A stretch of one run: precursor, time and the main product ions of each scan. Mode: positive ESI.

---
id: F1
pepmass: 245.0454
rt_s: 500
msms:
  70.0651: 10
  142.1226: 4
  186.0088: 77
  202.0041: 10
  204.0193: 100
  222.0294: 7
  245.0462: 3

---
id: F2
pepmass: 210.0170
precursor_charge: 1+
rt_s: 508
msms:
  77.9688: 3
  117.9875: 16
  118.9954: 3
  146.0188: 100
  210.0170: 14

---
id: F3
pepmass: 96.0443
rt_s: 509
msms:
  69.0447: 8
  76.9133: 4
  96.0444: 100

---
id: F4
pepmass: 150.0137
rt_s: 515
msms:
  62.9819: 62
  105.9629: 4
  120.0032: 100
  132.1019: 3
  150.0137: 62

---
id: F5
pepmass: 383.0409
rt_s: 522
msms:
  136.0758: 3
  174.9979: 11
  182.0815: 6
  192.0245: 38
  214.0063: 100
  251.1033: 3
  253.9990: 6
  366.0149: 11
  383.0406: 5

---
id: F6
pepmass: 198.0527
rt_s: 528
msms:
  91.0543: 18
  137.0686: 5
  138.0526: 63
  153.0635: 100
  155.0793: 20
  180.0743: 4
  181.0585: 36

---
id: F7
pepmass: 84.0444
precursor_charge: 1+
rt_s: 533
msms:
  56.0497: 28
  84.0444: 100

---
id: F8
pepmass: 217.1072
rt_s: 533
msms:
  51.9938: 4
  53.9187: 4
  64.9920: 4
  68.0253: 4
  80.9480: 30
  81.0111: 5
  83.0490: 7
  89.0596: 10
  90.9766: 10
  111.0441: 37
  129.0547: 17
  155.0703: 71
  172.8125: 5
  173.0810: 65
  181.8493: 6
  199.0961: 5
  217.1054: 100

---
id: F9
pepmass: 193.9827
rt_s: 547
msms:
  58.0653: 33
  135.0441: 100
  167.2081: 7
  167.2156: 7
  169.1782: 7
  193.9825: 9

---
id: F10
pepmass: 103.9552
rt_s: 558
msms:
  58.0653: 21
  62.9292: 100

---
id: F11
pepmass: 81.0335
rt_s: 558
msms:
  53.0389: 67
  55.6692: 5
  61.6227: 6
  66.2790: 5
  81.0335: 100

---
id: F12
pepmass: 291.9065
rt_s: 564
msms:
  70.0651: 3
  116.0705: 4
  118.0862: 100
  175.1191: 48
  250.8800: 15
  268.8909: 89
  286.9007: 5

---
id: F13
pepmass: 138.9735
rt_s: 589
msms:
  90.9522: 9
  116.9069: 6
  121.0396: 31
  138.9735: 100

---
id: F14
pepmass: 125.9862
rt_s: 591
msms:
  54.0669: 3
  84.9597: 100
  102.9701: 13

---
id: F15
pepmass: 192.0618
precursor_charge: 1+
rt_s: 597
msms:
  53.0144: 4
  64.0672: 4
  68.9224: 4
  100.0243: 12
  110.0087: 12
  128.0192: 100
  133.0645: 7
  138.0889: 4
  146.0298: 17
  161.8746: 4

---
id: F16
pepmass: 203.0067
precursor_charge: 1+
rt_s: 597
msms:
  156.9747: 23
  174.9853: 18
  179.9907: 100
  198.0014: 45

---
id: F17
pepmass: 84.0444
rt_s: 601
msms:
  56.0497: 26
  63.0478: 3
  84.0444: 100

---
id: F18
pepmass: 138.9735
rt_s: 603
msms:
  61.0048: 6
  63.9528: 8
  80.9506: 7
  91.0799: 6
  121.0397: 28
  138.9735: 100

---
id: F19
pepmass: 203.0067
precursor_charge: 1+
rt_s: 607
msms:
  69.0326: 4
  103.8934: 4
  111.0441: 7
  156.9749: 22
  174.9853: 18
  179.9908: 100
  197.9920: 8
  198.0014: 56

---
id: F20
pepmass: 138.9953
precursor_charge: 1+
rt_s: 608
msms:
  58.9951: 25
  67.9587: 23
  90.9526: 42
  111.0727: 27
  121.0397: 100

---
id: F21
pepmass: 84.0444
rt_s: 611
msms:
  56.0497: 21
  84.0444: 100

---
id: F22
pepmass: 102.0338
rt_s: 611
msms:
  58.0653: 42
  72.0808: 21
  74.0600: 5
  74.0964: 100

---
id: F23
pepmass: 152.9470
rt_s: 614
msms:
  67.8950: 4
  84.0114: 5
  88.9901: 13
  102.0219: 41
  107.0008: 21
  112.0061: 13
  120.0324: 23
  130.0168: 100
  148.0272: 26

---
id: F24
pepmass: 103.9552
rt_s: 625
msms:
  58.0653: 11
  62.9292: 100

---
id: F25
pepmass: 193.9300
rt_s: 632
msms:
  55.9498: 6
  58.0654: 32
  69.0567: 6
  108.9610: 6
  118.1515: 6
  135.0441: 100
  143.9751: 6
  149.0602: 6
  170.9143: 26
  188.9247: 96
  193.9302: 69

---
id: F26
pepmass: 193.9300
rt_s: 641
msms:
  58.0653: 34
  69.0139: 5
  108.9608: 8
  116.1211: 6
  135.0440: 94
  137.8206: 6
  149.0597: 7
  170.9137: 39
  188.9246: 100
  193.9301: 73

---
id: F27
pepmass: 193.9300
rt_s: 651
msms:
  56.0464: 4
  58.0653: 17
  108.9609: 6
  135.0440: 72
  135.0845: 4
  170.9140: 35
  173.0216: 4
  188.9246: 100
  193.9301: 80

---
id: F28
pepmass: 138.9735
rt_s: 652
msms:
  52.0362: 6
  68.9721: 6
  90.9523: 12
  121.0396: 15
  138.9735: 100

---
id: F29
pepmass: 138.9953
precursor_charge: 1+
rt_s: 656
msms:
  63.9631: 32
  66.9830: 30
  80.9633: 42
  90.9524: 70
  92.0906: 34
  121.0398: 100
  127.1022: 35

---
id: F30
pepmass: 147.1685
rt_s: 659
msms:
  62.9802: 3
  64.9273: 15
  105.9538: 5
  123.9644: 100

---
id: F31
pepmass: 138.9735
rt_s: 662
msms:
  63.0004: 7
  64.9833: 5
  69.0231: 6
  90.9524: 12
  121.0398: 12
  138.9734: 100

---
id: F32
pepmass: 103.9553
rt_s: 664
msms:
  58.0654: 9
  60.0809: 4
  62.9292: 100

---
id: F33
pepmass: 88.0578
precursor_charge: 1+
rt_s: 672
msms:
  59.0598: 21
  60.0386: 6
  69.0283: 6
  70.0652: 17
  88.0578: 100

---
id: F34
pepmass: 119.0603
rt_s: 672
msms:
  58.0654: 14
  59.0686: 13
  59.0731: 10
  60.0765: 21
  63.8861: 7
  91.0543: 9
  119.0603: 100

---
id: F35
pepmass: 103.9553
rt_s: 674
msms:
  58.0653: 11
  60.0809: 4
  62.9292: 100

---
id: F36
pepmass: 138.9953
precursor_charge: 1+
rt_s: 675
msms:
  55.9535: 45
  90.9523: 100
  103.0090: 40
  121.0396: 81

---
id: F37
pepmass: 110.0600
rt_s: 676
msms:
  68.9456: 7
  68.9821: 10
  69.0447: 7
  86.9928: 11
  100.0245: 15
  105.0032: 34
  110.0600: 100

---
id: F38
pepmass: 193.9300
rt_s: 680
msms:
  58.0653: 19
  63.9169: 5
  63.9188: 6
  68.9200: 4
  68.9327: 4
  135.0442: 62
  145.0014: 5
  170.9141: 28
  188.9247: 100
  193.9302: 73

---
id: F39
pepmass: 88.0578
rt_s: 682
msms:
  59.0596: 22
  69.0989: 7
  70.0650: 19
  80.9204: 7
  80.9229: 7
  88.0579: 100

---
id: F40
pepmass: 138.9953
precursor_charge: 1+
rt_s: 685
msms:
  90.9523: 100
  110.8642: 44
  121.0395: 81

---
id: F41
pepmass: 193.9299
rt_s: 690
msms:
  58.0653: 19
  68.9386: 4
  69.0471: 4
  73.9764: 4
  81.0930: 4
  90.0281: 4
  127.0729: 4
  135.0440: 71
  147.0926: 4
  170.9140: 27
  188.9246: 100
  193.9300: 71

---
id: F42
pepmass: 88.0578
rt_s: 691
msms:
  59.0597: 24
  63.9640: 7
  70.0652: 11
  88.0578: 100

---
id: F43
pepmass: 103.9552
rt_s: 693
msms:
  58.0654: 8
  60.0810: 4
  62.9292: 100

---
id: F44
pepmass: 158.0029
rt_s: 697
msms:
  68.0881: 3
  78.9970: 4
  97.0077: 32
  102.0914: 8
  106.9920: 36
  111.9683: 10
  112.0756: 4
  125.0026: 100
  129.9790: 5

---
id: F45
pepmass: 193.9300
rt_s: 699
msms:
  58.0653: 18
  63.9059: 3
  134.1471: 4
  135.0440: 62
  170.9137: 33
  188.9247: 100
  193.9303: 74

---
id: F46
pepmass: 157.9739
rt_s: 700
msms:
  58.9339: 3
  78.9971: 5
  97.0076: 29
  102.0913: 13
  106.9920: 40
  111.9683: 9
  112.0755: 5
  125.0026: 100
  129.9790: 6

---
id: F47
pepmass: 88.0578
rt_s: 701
msms:
  59.0597: 25
  64.0101: 6
  70.0652: 14
  88.0578: 100

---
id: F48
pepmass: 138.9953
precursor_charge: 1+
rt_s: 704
msms:
  51.9312: 40
  90.9524: 100
  121.0395: 91

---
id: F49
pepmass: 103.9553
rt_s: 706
msms:
  58.0654: 8
  60.0810: 5
  62.9292: 100

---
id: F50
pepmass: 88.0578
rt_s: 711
msms:
  55.0104: 5
  59.0597: 22
  70.0653: 19
  80.9123: 6
  88.0578: 100

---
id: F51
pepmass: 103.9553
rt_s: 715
msms:
  58.0652: 7
  60.0809: 4
  62.9292: 100

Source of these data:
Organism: Komagataella phaffii
Mass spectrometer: Q Exactive HF
Preparation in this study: HILIC separation on ACQUITY UPLC BEH Amide column (2.1 x 150 mm, 1.7 um), 10 mM ammonium formate with 0.125% formic acid, water/acetonitrile gradient; Q Exactive HF data-dependent MS/MS, positive mode.
Method: HILIC BEH Amide, positive mode, Q Exactive HF, ddMS2
Title: Komagataella phaffii metabolites BEH Amide 10mM HCOONH4 17min
Accession: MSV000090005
